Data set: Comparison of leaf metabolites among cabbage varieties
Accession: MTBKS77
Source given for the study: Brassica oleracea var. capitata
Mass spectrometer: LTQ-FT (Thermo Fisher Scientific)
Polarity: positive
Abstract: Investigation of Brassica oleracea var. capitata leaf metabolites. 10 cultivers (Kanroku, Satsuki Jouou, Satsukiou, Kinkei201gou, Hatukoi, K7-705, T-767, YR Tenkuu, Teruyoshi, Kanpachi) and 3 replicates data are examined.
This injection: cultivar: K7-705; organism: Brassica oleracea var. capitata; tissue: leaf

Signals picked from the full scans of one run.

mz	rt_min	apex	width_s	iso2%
766.205	36.48	3.4e4	13	-
724.491	36.48	2.6e4	107	-
811.309	36.48	2.5e4	11	-
850.544	36.48	1.7e4	14	-
704.522	36.48	1.7e4	11	-
404.215	36.48	1.6e4	14	-
764.170	36.48	1.3e4	10	-
762.230	36.48	1.0e4	8	-
540.593	36.50	1.0e4	47	-
1123.717	36.53	2.4e4	13	-
695.465	36.53	1.7e4	88	-
579.366	36.53	1.6e4	36	-
835.518	36.53	1.0e4	15	-
235.183	36.55	6.0e4	96	-
425.136	36.55	1.3e4	11	-
294.111	36.58	3.4e4	11	-
377.047	36.58	1.3e4	50	-
504.316	36.61	5.8e4	8	-
487.290	36.61	4.8e4	9	-
607.265	36.61	4.7e4	269	-
1495.705	36.61	4.5e4	19	-
1123.602	36.61	2.8e4	191	-
711.462	36.61	1.7e4	9	-
1101.617	36.63	1.9e4	35	-
379.044	36.63	1.9e4	24	-
961.560	36.66	4.5e4	8	-
861.313	36.66	1.5e4	14	-
861.358	36.69	5.7e4	13	-
505.179	36.69	5.6e4	10	-
506.176	36.69	4.8e4	6	-
308.000	36.69	3.9e4	24	-
254.093	36.69	3.7e4	13	-
253.075	36.69	3.0e4	8	-
377.033	36.69	2.3e4	37	-
1101.736	36.69	2.1e4	10	-
726.326	36.69	1.9e4	9	-
236.180	36.69	1.6e4	133	-
223.594	36.71	2.2e4	29	-
253.073	36.71	2.1e4	9	-
726.341	36.71	1.7e4	14	-
495.114	36.74	3.2e4	29	-
381.035	36.77	3.1e4	8	-
267.236	36.79	1.3e4	14	-
381.035	36.84	4.0e4	6	-
541.281	36.84	3.8e4	11	-
224.185	36.84	1.5e4	22	-
266.232	36.87	6.0e4	10	-
449.266	36.87	2.8e4	39	-
685.466	36.89	1.2e4	17	-
1123.750	36.89	9.6e3	64	-
466.292	36.92	1.6e4	13	-
379.029	36.98	1.5e4	23	-
315.093	36.98	1.5e4	13	-
713.502	36.98	1.1e4	17	-
1102.743	36.98	9.5e3	13	-
249.206	37.01	2.4e4	9	-
223.592	37.01	9.0e3	26	-
1495.693	37.04	1.6e4	19	-
378.049	37.04	8.0e3	41	-
540.592	37.06	1.2e4	27	-
378.018	37.06	9.5e3	20	-
376.021	37.06	9.4e3	18	-
610.273	37.09	1.1e4	16	-
309.998	37.12	1.7e4	18	-
224.185	37.12	1.3e4	18	-
463.130	37.12	9.3e3	34	-
595.287	37.15	1.8e4	11	-
609.238	37.15	1.5e4	32	-
612.289	37.15	1.0e4	43	-
610.306	37.15	9.0e3	133	-
811.439	37.15	7.9e3	39	-
308.000	37.18	2.6e4	28	-
1101.632	37.18	1.1e4	19	-
376.021	37.18	1.0e4	22	-
810.454	37.18	1.0e4	16	-
551.853	37.21	2.5e4	70	-
315.093	37.24	1.7e4	64	-
713.512	37.24	1.5e4	55	-
810.938	37.24	1.1e4	19	-
709.466	37.24	9.1e3	18	-
1119.769	37.27	8.6e3	18	-
702.526	37.30	9.2e3	21	-
480.157	37.33	1.1e4	18	-
343.266	37.33	9.1e3	35	-
713.502	37.39	1.4e4	13	-
1134.737	37.39	1.1e4	18	-
657.266	37.39	1.0e4	31	-
540.928	37.39	8.6e3	31	-
380.038	37.42	2.0e4	38	-
810.938	37.45	1.3e4	41	-
711.514	37.45	8.0e3	20	-
309.997	37.48	1.9e4	57	-
810.956	37.51	8.7e3	59	-
1293.755	37.54	1.1e4	34	-
728.366	37.54	9.7e3	52	-
540.938	37.54	9.5e3	11	-
727.330	37.54	7.7e3	35	-
541.281	37.57	2.7e4	24	-
308.001	37.57	2.2e4	18	-
518.307	37.57	1.4e4	9	-
518.333	37.57	1.3e4	9	-
1101.618	37.60	1.5e4	25	-
705.525	37.60	1.1e4	9	-
686.469	37.60	8.5e3	36	-
709.496	37.66	1.1e4	11	-
381.025	37.66	8.2e3	9	-
376.021	37.70	1.1e4	29	-
1118.795	37.70	8.5e3	28	-
551.351	37.73	3.8e4	28	-
198.185	37.73	1.1e4	28	-
711.483	37.73	8.6e3	20	-
610.296	37.76	1.8e4	17	-
1124.723	37.76	1.4e4	77	-
685.466	37.76	1.2e4	35	-
469.353	37.79	5.9e4	11	-
338.341	37.79	1.6e4	47	-
267.236	37.79	1.0e4	48	-
1102.618	37.79	9.5e3	41	-
224.185	37.85	1.4e4	46	-
640.286	37.85	8.4e3	33	-
376.288	37.88	1.1e4	22	-
712.488	37.88	1.0e4	43	-
599.503	37.91	1.2e4	30	-
235.186	37.91	9.7e3	34	-
811.902	37.94	9.2e3	24	-
266.232	37.97	5.4e4	19	-
308.000	38.01	2.4e4	20	-
612.289	38.01	9.5e3	13	-
378.018	38.01	9.5e3	17	-
599.409	38.07	3.2e4	17	-
338.341	38.07	2.2e4	21	-
249.206	38.07	2.0e4	17	-
376.021	38.07	1.6e4	11	-
1104.707	38.07	1.3e4	40	-
726.346	38.07	9.1e3	23	-
381.035	38.10	3.9e4	9	-
1118.764	38.10	1.6e4	75	-
608.267	38.10	1.2e4	105	-
198.185	38.10	1.2e4	21	-
819.415	38.10	1.1e4	13	-
223.595	38.10	1.0e4	28	-
708.435	38.10	8.6e3	22	-
679.390	38.13	3.2e4	10	-
541.281	38.13	3.0e4	34	-
380.028	38.13	2.7e4	13	-
696.417	38.13	2.4e4	9	-
833.500	38.13	1.1e4	86	-
1218.774	38.13	1.1e4	34	-
324.207	38.13	8.5e3	19	-
711.462	38.16	1.3e4	30	-
745.502	38.16	1.2e4	36	-
714.516	38.16	8.9e3	19	-
697.480	38.19	1.3e4	26	-
738.507	38.23	9.0e3	68	-
309.997	38.26	2.2e4	47	-
726.377	38.26	1.0e4	26	-
377.047	38.26	8.8e3	40	-
729.526	38.29	1.7e4	47	-
810.399	38.32	5.3e4	99	-
810.340	38.32	9.0e3	21	-
711.483	38.35	1.3e4	32	-
463.130	38.35	8.9e3	32	-
727.329	38.35	8.7e3	15	-
609.302	38.38	2.7e4	508	-
640.286	38.38	8.8e3	15	-
1294.758	38.38	7.8e3	21	-
382.029	38.41	2.6e4	19	-
610.211	38.41	1.1e4	104	-
853.564	38.41	9.7e3	21	-
391.284	38.41	7.9e3	20	-
253.086	38.48	4.0e4	9	-
308.000	38.48	2.4e4	30	-
811.402	38.51	2.0e4	28	-
615.404	38.51	1.9e4	11	-
612.208	38.51	1.7e4	55	-
339.345	38.51	8.9e3	11	-
309.998	38.54	1.7e4	25	-
611.287	38.57	4.7e4	1028	-
1101.622	38.57	1.5e4	67	-
224.185	38.57	1.4e4	15	-
327.271	38.57	1.2e4	89	-
235.174	38.57	1.2e4	63	-
379.045	38.57	8.8e3	24	-
1119.766	38.60	1.3e4	40	-
541.615	38.60	1.1e4	21	-
694.452	38.60	9.0e3	38	-
1124.754	38.60	8.3e3	41	-
728.366	38.60	8.0e3	34	-
466.293	38.63	1.4e4	8	-
266.232	38.66	4.8e4	40	-
253.086	38.66	4.1e4	50	-
376.021	38.66	1.5e4	38	-
378.018	38.66	1.3e4	46	-
449.266	38.70	3.8e4	32	-
811.920	38.70	3.1e4	172	-
382.029	38.70	2.9e4	75	-
1124.723	38.70	1.1e4	29	-
338.342	38.73	3.6e4	36	-
545.943	38.73	1.4e4	45	-
376.288	38.73	9.7e3	63	-
540.622	38.73	7.7e3	19	-
308.000	38.76	2.1e4	12	-
1495.699	38.76	1.8e4	107	-
685.466	38.76	1.7e4	15	-
224.186	38.76	1.3e4	37	-
1139.569	38.76	1.0e4	23	-
1119.795	38.76	8.2e3	21	-
381.035	38.79	4.0e4	29	-
541.281	38.79	4.0e4	127	-
696.468	38.79	1.2e4	78	-
716.523	38.79	1.1e4	27	-
843.453	38.79	1.0e4	21	-
1218.777	38.82	1.2e4	25	-
710.449	38.82	1.1e4	29	-
254.089	38.82	9.7e3	12	-
478.292	38.86	2.5e4	8	-
223.597	38.86	1.5e4	40	-
540.926	38.86	8.6e3	27	-
730.526	38.89	9.2e3	21	-
687.465	38.89	8.0e3	17	-
1101.632	38.92	1.6e4	65	-
266.232	38.95	5.1e4	27	-
338.341	38.95	3.3e4	14	-
811.903	38.95	1.3e4	21	-
506.332	38.99	1.5e4	10	-
1119.769	38.99	1.2e4	58	-
324.207	38.99	8.3e3	36	-
389.112	39.02	1.5e4	29	-
235.184	39.05	2.4e4	9	-
726.470	39.05	9.5e3	21	-
686.510	39.05	7.9e3	23	-
377.047	39.08	1.1e4	92	-
327.272	39.08	8.4e3	25	-
1124.756	39.08	7.9e3	17	-
810.938	39.11	1.5e4	51	-
725.511	39.11	8.9e3	15	-
713.502	39.14	1.5e4	40	-
612.290	39.14	1.1e4	19	-
1121.732	39.21	2.1e4	33	-
694.452	39.21	1.1e4	33	-
391.284	39.21	9.8e3	38	-
819.415	39.21	9.7e3	15	-
758.570	39.21	8.9e3	15	-
520.339	39.27	4.2e4	12	-
266.232	39.27	4.2e4	17	-
338.342	39.27	4.0e4	23	-
1102.619	39.27	1.1e4	27	-
1134.747	39.27	1.1e4	46	-
712.467	39.27	1.0e4	37	-
599.503	39.30	1.6e4	65	-
1118.794	39.30	1.0e4	48	-
818.914	39.34	2.0e4	19	-
1218.775	39.34	1.0e4	25	-
1495.698	39.37	2.1e4	44	-
249.206	39.37	1.9e4	25	-
1120.655	39.37	1.2e4	19	-
709.466	39.37	1.1e4	40	-
712.488	39.40	1.1e4	33	-
685.466	39.43	1.9e4	37	-
689.503	39.43	9.9e3	27	-
812.420	39.43	9.5e3	8	-
308.000	39.46	2.4e4	19	-
726.327	39.46	1.3e4	36	-
1124.723	39.46	1.2e4	21	-
810.341	39.46	8.8e3	17	-
324.207	39.46	8.0e3	29	-
478.293	39.50	5.5e4	10	-
266.232	39.50	4.2e4	13	-
610.296	39.50	1.1e4	13	-
711.483	39.53	2.1e4	17	-
608.268	39.53	1.1e4	25	-
223.594	39.53	8.3e3	17	-
338.342	39.56	4.3e4	17	-
376.022	39.56	1.4e4	31	-
1101.631	39.56	1.3e4	37	-
379.045	39.59	1.2e4	19	-
686.499	39.59	1.0e4	40	-
709.496	39.62	1.3e4	19	-
1139.572	39.62	8.5e3	25	-
609.269	39.66	3.1e4	49	-
655.390	39.66	1.8e4	10	-
380.022	39.66	1.8e4	29	-
672.416	39.66	1.8e4	10	-
342.732	39.66	1.1e4	23	-
327.271	39.66	1.1e4	15	-
834.504	39.66	8.9e3	31	-
834.476	39.66	8.5e3	92	-
708.437	39.66	8.2e3	19	-
810.956	39.66	8.0e3	17	-
198.185	39.69	1.2e4	23	-
540.928	39.69	9.0e3	42	-
610.212	39.69	8.7e3	25	-
688.488	39.69	8.4e3	23	-
376.287	39.69	8.3e3	38	-
253.086	39.72	3.1e4	33	-
308.000	39.72	2.4e4	19	-
1101.768	39.72	1.0e4	85	-
704.511	39.72	8.6e3	17	-
1102.638	39.72	7.9e3	19	-
309.997	39.75	2.2e4	79	-
1123.717	39.75	2.0e4	129	-
345.282	39.75	1.0e4	42	-
381.035	39.78	3.8e4	23	-
810.437	39.82	1.7e4	112	-
343.266	39.85	1.2e4	63	-
810.454	39.85	9.2e3	42	-
1102.815	39.85	8.6e3	11	-
595.472	39.85	8.3e3	13	-
713.503	39.88	2.1e4	51	-
551.351	39.91	3.5e4	23	-
493.117	39.91	1.4e4	73	-
811.901	39.91	9.7e3	27	-
339.345	39.94	1.4e4	15	-
540.622	39.94	1.2e4	27	-
1317.754	39.94	1.0e4	8	-
640.286	39.94	9.2e3	33	-
1102.617	39.94	8.8e3	29	-
716.523	39.98	1.3e4	48	-
541.615	39.98	1.1e4	10	-
702.524	39.98	9.0e3	27	-
641.270	40.01	1.6e4	50	-
1147.760	40.01	1.1e4	27	-
338.341	40.04	4.6e4	23	-
308.000	40.04	2.6e4	50	-
253.086	40.04	2.5e4	17	-
709.511	40.04	9.8e3	50	-
332.279	40.07	2.2e4	8	-
610.296	40.07	1.6e4	33	-
389.112	40.11	1.2e4	64	-
726.471	40.11	8.3e3	50	-
376.305	40.14	3.2e4	8	-
685.466	40.14	1.7e4	15	-
707.432	40.14	1.3e4	37	-
224.185	40.14	1.2e4	56	-
810.841	40.14	7.9e3	12	-
338.341	40.17	4.3e4	8	-
345.282	40.17	1.1e4	50	-
812.419	40.17	1.0e4	13	-
710.452	40.17	8.5e3	13	-
626.279	40.17	8.0e3	17	-
810.957	40.17	8.0e3	28	-
493.117	40.20	1.3e4	21	-
1102.630	40.20	1.0e4	28	-
727.457	40.20	8.4e3	13	-
249.206	40.23	2.6e4	10	-
726.327	40.23	1.0e4	15	-
309.997	40.26	1.9e4	11	-
711.483	40.26	1.8e4	9	-
710.471	40.26	9.0e3	17	-
727.327	40.26	8.8e3	13	-
253.086	40.30	3.0e4	28	-
1104.705	40.30	1.4e4	55	-
1119.766	40.30	1.3e4	27	-
700.499	40.30	8.3e3	14	-
332.279	40.33	2.4e4	9	-
612.208	40.33	1.6e4	26	-
687.464	40.36	1.0e4	18	-
416.213	40.39	3.8e4	5	-
249.206	40.39	1.6e4	12	-
1123.533	40.39	1.1e4	16	-
712.467	40.39	8.2e3	28	-
299.148	40.42	2.5e4	5	-
790.227	40.42	1.9e4	18	-
376.021	40.42	1.3e4	11	-
598.491	40.42	9.5e3	37	-
792.222	40.44	1.9e4	11	-
1117.716	40.44	1.7e4	9	-
338.342	40.47	5.0e4	18	-
531.274	40.47	5.0e4	9	-
867.373	40.47	3.8e4	13	-
1123.718	40.47	2.4e4	35	-
532.272	40.47	2.0e4	18	-
516.296	40.47	1.9e4	13	-
792.260	40.47	1.7e4	14	-
792.275	40.47	1.2e4	16	-
432.225	40.51	5.4e4	13	-
794.236	40.51	5.3e4	13	-
266.232	40.51	4.6e4	24	-
299.149	40.51	4.1e4	7	-
432.249	40.51	3.6e4	13	-
1018.021	40.51	2.5e4	7	-
460.269	40.51	2.3e4	14	-
432.216	40.51	1.7e4	7	-
216.116	40.51	1.6e4	13	-
1116.712	40.51	1.3e4	14	-
686.469	40.51	8.5e3	28	-
453.168	40.54	1.7e4	13	-
437.194	40.54	1.7e4	9	-
532.308	40.54	9.6e3	16	-
532.348	40.57	4.6e4	13	-
515.321	40.57	4.3e4	11	-
497.311	40.57	3.3e4	11	-
1124.757	40.57	1.1e4	52	-
745.466	40.57	1.1e4	59	-
811.403	40.60	2.2e4	11	-
811.903	40.60	1.0e4	18	-
309.997	40.63	1.9e4	35	-
1101.618	40.63	1.7e4	87	-
223.598	40.63	1.1e4	19	-
378.018	40.63	9.8e3	21	-
